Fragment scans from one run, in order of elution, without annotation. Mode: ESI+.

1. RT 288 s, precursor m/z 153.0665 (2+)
Big peaks: 153.0660 | Small peaks: 53.0393,77.9382,80.0501,84.0449,92.0502,95.0135,96.0447,108.0447,110.0605,122.0238,126.0553,135.0635,136.0396

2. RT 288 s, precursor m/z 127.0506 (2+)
Big peaks: 127.0505 | Mid-size peaks: 109.0765,110.0241 | Small peaks: 54.0348,56.0504,78.8631,79.0121,82.0294,84.0452,109.0401,110.0603

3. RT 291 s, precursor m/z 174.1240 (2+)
Big peaks: 128.1073 | Mid-size peaks: 115.0870,157.0974 | Small peaks: 55.0552,56.0504,72.0816,98.0606,100.0762,110.0970

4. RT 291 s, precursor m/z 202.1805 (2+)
Big peaks: 202.1804 | Mid-size peaks: 102.0919 | Small peaks: 57.0708,58.0660,62.0609,84.0816,85.0655,86.0971

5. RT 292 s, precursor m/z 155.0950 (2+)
Big peaks: 96.0643 | Mid-size peaks: 95.0611,113.0911,137.0910 | Small peaks: 112.0873

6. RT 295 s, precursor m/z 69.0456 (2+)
Big peaks: 69.0456

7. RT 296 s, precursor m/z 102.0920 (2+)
Big peaks: 84.0816,102.0919 | Mid-size peaks: 57.0346,57.0710,67.0550,85.0656 | Small peaks: 60.0454,76.3089,77.9280,79.6464,79.6597,79.7833,95.6555,96.2063

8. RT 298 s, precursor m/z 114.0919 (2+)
Big peaks: 72.0816,114.0918 | Mid-size peaks: 86.0608 | Small peaks: 55.0552,68.0503,69.0707,79.0551,96.0815

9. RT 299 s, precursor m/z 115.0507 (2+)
Big peaks: 115.0506 | Mid-size peaks: 55.0188,70.0295,72.0453,73.0404,98.0242 | Small peaks: 55.0551,61.0406,70.0658,72.0815,73.0852,87.0915,98.0605,107.8709

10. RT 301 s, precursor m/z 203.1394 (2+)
Big peaks: 86.0972 | Mid-size peaks: 132.1022 | Small peaks: 69.0707,157.1337,203.1394

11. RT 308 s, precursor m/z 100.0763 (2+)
Big peaks: 100.0763 | Small peaks: 55.0551,56.0504,57.0707,72.0817,73.1049,76.2465,76.2960,79.5671,79.5951,79.6482,79.7128,82.0658,83.0862

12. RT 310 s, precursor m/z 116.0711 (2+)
Big peaks: 70.0659,116.0710 | Mid-size peaks: 55.0190,71.0500,98.0607 | Small peaks: 75.8792,79.2152,99.0449

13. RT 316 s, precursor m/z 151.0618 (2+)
Big peaks: 151.0616 | Small peaks: 55.0300,82.0407,89.0605,94.0406,110.0353

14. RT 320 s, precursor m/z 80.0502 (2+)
Big peaks: 80.0502 | Small peaks: 53.0395,96.0449

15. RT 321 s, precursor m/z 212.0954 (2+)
Big peaks: 212.0953 | Small peaks: 58.0660,59.0501,70.0660,72.0815,88.0765,90.0921,123.0114,125.0714,166.0977,194.0807,195.0767

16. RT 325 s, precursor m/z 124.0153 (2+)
Big peaks: 80.0503 | Mid-size peaks: 78.0346,96.0451 | Small peaks: 53.0395

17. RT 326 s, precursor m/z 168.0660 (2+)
Big peaks: 150.0551 | Mid-size peaks: 94.0658,168.0656 | Small peaks: 67.0552,96.0452,106.0656,122.0606,138.0547

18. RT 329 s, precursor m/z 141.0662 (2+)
Big peaks: 124.0397,141.0659 | Small peaks: 55.0187,70.0296,82.0295,99.0560,100.0400,123.0553

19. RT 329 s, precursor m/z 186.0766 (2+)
Big peaks: 84.0452,126.0552,140.0706,186.0762 | Mid-size peaks: 112.0761,138.0550 | Small peaks: 96.0450,98.0604,140.1074,144.0661,168.0652

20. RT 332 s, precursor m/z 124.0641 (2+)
Big peaks: 80.0502 | Mid-size peaks: 78.0346,96.0450 | Small peaks: 53.0395

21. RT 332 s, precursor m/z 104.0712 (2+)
Big peaks: 58.0660 | Small peaks: 86.0609,104.0713

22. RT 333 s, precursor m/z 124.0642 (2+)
Big peaks: 80.0503 | Mid-size peaks: 78.0346,96.0451 | Small peaks: 53.0394

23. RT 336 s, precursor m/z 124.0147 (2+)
Big peaks: 80.0503 | Mid-size peaks: 78.0346,96.0450 | Small peaks: 53.0395

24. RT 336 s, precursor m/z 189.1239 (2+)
Big peaks: 72.0816 | Mid-size peaks: 86.0971 | Small peaks: 55.0551,189.1229

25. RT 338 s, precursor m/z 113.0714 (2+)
Big peaks: 95.0610,113.0714 | Small peaks: 68.0503,70.0295,96.0085

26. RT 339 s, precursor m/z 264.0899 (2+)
Big peaks: 186.0586,264.0904 | Mid-size peaks: 126.0375,155.0400,228.0691,246.0796 | Small peaks: 157.0556,168.0479,170.0630,184.0428,200.0739,200.1286,216.0690,246.1334

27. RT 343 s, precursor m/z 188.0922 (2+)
Big peaks: 146.0601,170.0812 | Mid-size peaks: 84.0450,115.0544,118.0654,128.0707,129.0549,144.0807,188.0920 | Small peaks: 96.0814,111.0446,130.0866,143.0732,170.0614

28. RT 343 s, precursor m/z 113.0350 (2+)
Big peaks: 95.0610,113.0350 | Mid-size peaks: 70.0295,96.0086 | Small peaks: 68.0503,95.0249

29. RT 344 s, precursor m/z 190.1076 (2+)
Big peaks: 144.1020 | Mid-size peaks: 84.0815,85.0655,102.0919,148.0970,190.1075 | Small peaks: 57.0708,67.0551,72.0816,172.0969

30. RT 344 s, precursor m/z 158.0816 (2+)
Big peaks: 70.0660,112.0761 | Mid-size peaks: 116.0710,158.0813 | Small peaks: 98.0604,140.0707

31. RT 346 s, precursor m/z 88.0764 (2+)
Big peaks: 70.0660,88.0764 | Small peaks: 53.0395,71.0500

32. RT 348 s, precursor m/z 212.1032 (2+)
Big peaks: 124.0873,166.0976 | Mid-size peaks: 58.0660,72.0816,83.0612,90.0920,109.0765,123.0113,170.0925 | Small peaks: 88.0764,166.0836,168.0690,194.0937,195.0768

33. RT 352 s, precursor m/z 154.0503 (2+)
Big peaks: 154.0500 | Small peaks: 65.0394,70.0294,80.0502,95.0611,96.0083,96.0451,108.0447,110.0605,112.0875,113.0350,126.0553,136.0397,136.0870

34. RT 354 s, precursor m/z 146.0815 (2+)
Big peaks: 58.0660,128.0709,146.0816 | Mid-size peaks: 83.0500,100.0762,104.0712,110.0606,129.0550 | Small peaks: 55.0552,79.0373,82.0660,107.8713,111.0445,118.0654

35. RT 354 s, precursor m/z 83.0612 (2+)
Big peaks: 83.0611 | Small peaks: 78.2550,78.3133,78.3372,78.3893,85.5272,85.5737,85.6221,85.7457,86.3609,89.6516,98.4821,98.6057,103.5242

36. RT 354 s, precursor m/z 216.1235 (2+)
Big peaks: 81.0706,90.0556,198.1125,216.1236 | Mid-size peaks: 116.0711,117.0745,180.1018 | Small peaks: 70.0660,72.0816,79.0550,109.0656,127.0757,130.0504

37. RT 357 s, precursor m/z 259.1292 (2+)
Big peaks: 116.0711 | Mid-size peaks: 70.0660,74.0609 | Small peaks: 144.0660

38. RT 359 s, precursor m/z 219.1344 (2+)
Big peaks: 72.0816 | Mid-size peaks: 60.0453,86.0972,132.1023,173.1287,219.1353 | Small peaks: 55.0553,120.0661,159.0858,201.1243,202.0719

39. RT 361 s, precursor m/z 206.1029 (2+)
Big peaks: 118.0656,130.0655,160.0761,170.0816,188.0710 | Mid-size peaks: 84.0452,111.0446,115.0548,126.0553,128.0709,146.0602,146.0810,170.0611,188.0920

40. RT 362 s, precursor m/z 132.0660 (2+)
Big peaks: 76.0402 | Mid-size peaks: 57.0345,86.0971 | Small peaks: 75.5321,77.9368,78.6600,78.6708,78.6928,78.8804,82.3577,85.9688,86.0613,107.8722,121.7756

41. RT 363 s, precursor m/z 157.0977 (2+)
Big peaks: 139.0868,157.0974 | Mid-size peaks: 81.0455,83.0612,95.0611,116.0711 | Small peaks: 70.0660,82.0535,98.0604,115.0872,121.0768,139.0503

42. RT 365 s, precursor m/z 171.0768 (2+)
Big peaks: 125.0713,171.0765 | Mid-size peaks: 96.0688,97.0767 | Small peaks: 81.0455,125.1073

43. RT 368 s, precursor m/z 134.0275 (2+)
Big peaks: 116.0710 | Mid-size peaks: 74.0609,88.0222,92.0713 | Small peaks: 56.0504,57.0344,134.0274

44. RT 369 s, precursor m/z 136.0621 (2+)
Big peaks: 136.0621 | Small peaks: 90.0177,92.0250,94.0407,119.0356

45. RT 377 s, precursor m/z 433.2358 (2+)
Big peaks: 433.2373 | Mid-size peaks: 85.0291,253.1438 | Small peaks: 60.0817,67.0551,81.0704,84.0816,122.0277,123.1173,130.0864,144.1023,151.1122,169.1223,298.2018

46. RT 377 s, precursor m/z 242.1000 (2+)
Big peaks: 242.1001 | Small peaks: 54.1303,78.4132,81.8556,81.9322,81.9384,83.0611,85.7067,111.0563,112.0374,153.0526,157.0611,196.1446,224.0894

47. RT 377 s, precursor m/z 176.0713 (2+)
Big peaks: 130.0866 | Mid-size peaks: 70.0660,71.0500,88.0764,130.0657,134.0814 | Small peaks: 116.0710

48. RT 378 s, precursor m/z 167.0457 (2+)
Big peaks: 140.0345,167.0446 | Mid-size peaks: 94.0294 | Small peaks: 78.0345,104.0138,110.0353,122.0231

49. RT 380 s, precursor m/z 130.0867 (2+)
Big peaks: 70.0660,71.0500 | Mid-size peaks: 88.0764,130.0868 | Small peaks: 84.0815,103.0546

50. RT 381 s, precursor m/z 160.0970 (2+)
Big peaks: 100.0763

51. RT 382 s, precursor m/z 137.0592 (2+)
Big peaks: 120.0398 | Mid-size peaks: 95.0442 | Small peaks: 93.0286,94.0405,95.0379,110.0357,119.0357

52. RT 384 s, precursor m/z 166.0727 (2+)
Big peaks: 166.0727 | Small peaks: 55.0300,69.0456,79.0300,85.0655,94.0407,96.0562,107.0246,110.0717,120.0813,124.0510,142.0612,149.0460,153.0408

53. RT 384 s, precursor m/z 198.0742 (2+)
Big peaks: 198.0739 | Mid-size peaks: 152.0688 | Small peaks: 54.1227,58.9324,70.6895,81.0706,82.0851,82.1484,85.9239,85.9992,86.3563,100.2479,103.9215,154.1441

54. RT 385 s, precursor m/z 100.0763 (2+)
Big peaks: 100.0763 | Small peaks: 55.0552,56.0504,72.0454,72.0816,79.6541,79.7005,82.0659,83.0862

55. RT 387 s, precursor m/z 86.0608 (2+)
Big peaks: 86.0608 | Small peaks: 68.0503,69.0344,78.3818

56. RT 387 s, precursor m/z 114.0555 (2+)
Big peaks: 68.0504 | Mid-size peaks: 114.0556 | Small peaks: 69.0707,79.0550,96.0815

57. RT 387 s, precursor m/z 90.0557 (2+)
Big peaks: 72.0817 | Mid-size peaks: 90.0555 | Small peaks: 58.9272,72.2072,72.3481,75.4878,75.5313,77.8080,77.9310,78.6770,82.2852,94.4220,96.2122,107.8616

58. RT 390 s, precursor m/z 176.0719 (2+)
Big peaks: 130.0866 | Mid-size peaks: 70.0660,71.0500,88.0764,134.0814 | Small peaks: 130.0658

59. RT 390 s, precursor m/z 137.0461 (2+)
Big peaks: 137.0462 | Mid-size peaks: 120.0396 | Small peaks: 55.0301,93.0281,94.0408,95.0438,110.0353,110.0548,119.0358

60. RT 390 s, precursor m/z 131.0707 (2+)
Big peaks: 67.0552,85.0655,113.0602,131.0708 | Mid-size peaks: 69.0709,71.0501,95.0499 | Small peaks: 57.0709,70.0660,71.0693,72.0533,75.6891,86.3579,89.0794

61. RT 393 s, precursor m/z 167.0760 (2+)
Big peaks: 167.0762 | Small peaks: 80.0333,94.0298,108.0281,124.0513,125.0549,126.0222,140.0349,143.0655,149.0462,150.0500

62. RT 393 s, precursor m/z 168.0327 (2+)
Big peaks: 126.0222 | Small peaks: 108.0119

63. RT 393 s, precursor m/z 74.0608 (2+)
Big peaks: 56.0504,74.0609 | Mid-size peaks: 57.0344

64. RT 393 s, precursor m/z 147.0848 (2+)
Big peaks: 86.0607,87.0639,123.9648 | Mid-size peaks: 101.0799 | Small peaks: 64.9280,77.9407,79.0824,79.1502,86.4330,107.8791,121.7872,130.0504,131.1673,152.9937

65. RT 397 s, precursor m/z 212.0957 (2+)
Big peaks: 212.0955 | Mid-size peaks: 110.0718,156.0771 | Small peaks: 58.0661,72.0816,83.0611,88.0763,90.0920,93.0454,95.0611,123.0112,166.0979,171.0766,194.0935

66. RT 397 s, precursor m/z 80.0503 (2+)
Big peaks: 80.0503 | Small peaks: 53.0396

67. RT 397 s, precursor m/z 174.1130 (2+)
Big peaks: 114.0555,156.1021,174.1129 | Mid-size peaks: 86.0609,87.0448,88.0765,132.0656,138.0916,156.0658 | Small peaks: 68.0504,70.0660,110.0970,116.0714,128.0712

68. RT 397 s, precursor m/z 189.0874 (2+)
Big peaks: 130.0502,147.0766 | Mid-size peaks: 59.0613,83.0612,86.0608,88.0400,101.0715,114.0554,129.0661 | Small peaks: 84.0452,86.0971,132.1023,143.0818,143.1179

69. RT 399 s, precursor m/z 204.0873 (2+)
Big peaks: 138.0552 | Mid-size peaks: 96.0450,126.0553,144.0658,168.0657,186.0762 | Small peaks: 69.0344,81.0343,84.0452,98.0606,109.0291,204.0866

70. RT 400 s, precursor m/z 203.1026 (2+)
Big peaks: 84.0451,130.0501 | Mid-size peaks: 147.0762 | Small peaks: 129.0660,186.0764

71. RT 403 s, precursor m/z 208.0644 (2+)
Big peaks: 144.0658 | Mid-size peaks: 98.0607,150.0916 | Small peaks: 56.0504,68.0503,74.0245,121.0653,166.0535,208.0638

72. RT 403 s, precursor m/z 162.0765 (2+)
Big peaks: 84.0451,144.0657 | Mid-size peaks: 102.0555,116.0709 | Small peaks: 56.0503,60.0454,74.0610,85.0293,106.0503,120.0658,162.0765

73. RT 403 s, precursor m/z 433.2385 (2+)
Big peaks: 433.2372 | Mid-size peaks: 85.0292,253.1437 | Small peaks: 57.0344,60.0817,67.0551,81.0706,84.0816,122.0274,130.0866,144.1020,151.1123,169.1223,298.2015

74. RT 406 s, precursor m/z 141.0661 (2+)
Big peaks: 95.0610 | Mid-size peaks: 141.0660

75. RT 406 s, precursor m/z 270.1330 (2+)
Big peaks: 121.0651,252.1231 | Mid-size peaks: 103.0548,270.1336 | Small peaks: 91.0548,93.0705,95.0498,132.0658

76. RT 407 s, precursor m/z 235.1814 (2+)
Big peaks: 86.0972 | Mid-size peaks: 235.1809 | Small peaks: 58.0660

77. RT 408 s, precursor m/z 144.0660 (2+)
Big peaks: 98.0607,144.0660 | Mid-size peaks: 82.0486,84.0451,98.0970,126.0749 | Small peaks: 68.0506,70.0661,81.0455,96.0645

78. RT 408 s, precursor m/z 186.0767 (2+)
Big peaks: 138.0552 | Mid-size peaks: 96.0451,126.0552,128.0710,144.0658,168.0659,186.0762 | Small peaks: 55.0554,69.0345,81.0345,82.0658,84.0452,97.0292,98.0608

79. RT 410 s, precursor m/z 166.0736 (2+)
Big peaks: 120.0812,166.0726 | Small peaks: 103.0548,149.0460

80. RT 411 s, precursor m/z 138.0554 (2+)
Big peaks: 96.0450,138.0552 | Mid-size peaks: 69.0343 | Small peaks: 79.4010,82.0659,97.0290,110.0604

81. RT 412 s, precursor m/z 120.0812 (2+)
Big peaks: 120.0812 | Mid-size peaks: 103.0548 | Small peaks: 74.0609,91.0549,93.0705,95.0497,105.0450

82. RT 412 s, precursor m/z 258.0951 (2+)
Big peaks: 258.0949 | Small peaks: 58.0659,78.4828,78.5407,82.0713,85.7546,85.8448,86.3490,94.2179,98.8713,107.8646,181.9308,210.1136,218.2283

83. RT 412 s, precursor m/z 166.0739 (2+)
Big peaks: 120.0812 | Mid-size peaks: 103.0548,166.0726 | Small peaks: 149.0462

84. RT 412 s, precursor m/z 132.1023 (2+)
Big peaks: 72.0452,90.0556,114.0553 | Mid-size peaks: 57.0709,76.0401,86.0971,132.1024 | Small peaks: 55.0189,79.1797,86.0608,96.2094,104.0581,107.8630,153.0418

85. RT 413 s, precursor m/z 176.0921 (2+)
Big peaks: 129.1049 | Mid-size peaks: 70.0660,74.0245,111.0816,130.0865 | Small peaks: 71.0500,88.0765,112.0760,116.0710,134.0815,158.0803,176.0921

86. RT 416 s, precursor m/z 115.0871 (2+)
Big peaks: 70.0660 | Mid-size peaks: 115.0871 | Small peaks: 97.0767

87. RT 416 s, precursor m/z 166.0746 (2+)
Big peaks: 120.0812 | Mid-size peaks: 103.0548 | Small peaks: 166.0723

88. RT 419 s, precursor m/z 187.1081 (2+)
Big peaks: 116.0710 | Mid-size peaks: 70.0660,187.1080 | Small peaks: 139.0585

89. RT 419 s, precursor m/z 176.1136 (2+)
Big peaks: 129.1050 | Mid-size peaks: 111.0815 | Small peaks: 74.0245,116.0710,130.0865,176.1137

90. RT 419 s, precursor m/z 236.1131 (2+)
Big peaks: 138.0551 | Mid-size peaks: 96.0450,126.0553,144.0656,168.0656,186.0762,204.0869 | Small peaks: 81.0342,84.0452,86.0971,87.1003,97.0291,98.0605,109.0288

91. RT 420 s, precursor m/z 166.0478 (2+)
Big peaks: 120.0812 | Mid-size peaks: 103.0548

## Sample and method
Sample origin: Homo sapiens
MS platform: Thermo Q Exactive HF hybrid Orbitrap
Preparation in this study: Stool polar metabolite extraction at 10 mg/mL; HILIC (SeQuant ZIC-pHILIC) LC-MS/MS on Thermo Q Exactive HF with data-dependent acquisition.
Time: infancy
Clinical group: not peanut allergic (tolerant)
Material: feces
This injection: chromatography: HILIC; SeQuant ZIC-pHILIC (150 x 2.1 mm,5um); allergic infant: Tolerant infant
Study: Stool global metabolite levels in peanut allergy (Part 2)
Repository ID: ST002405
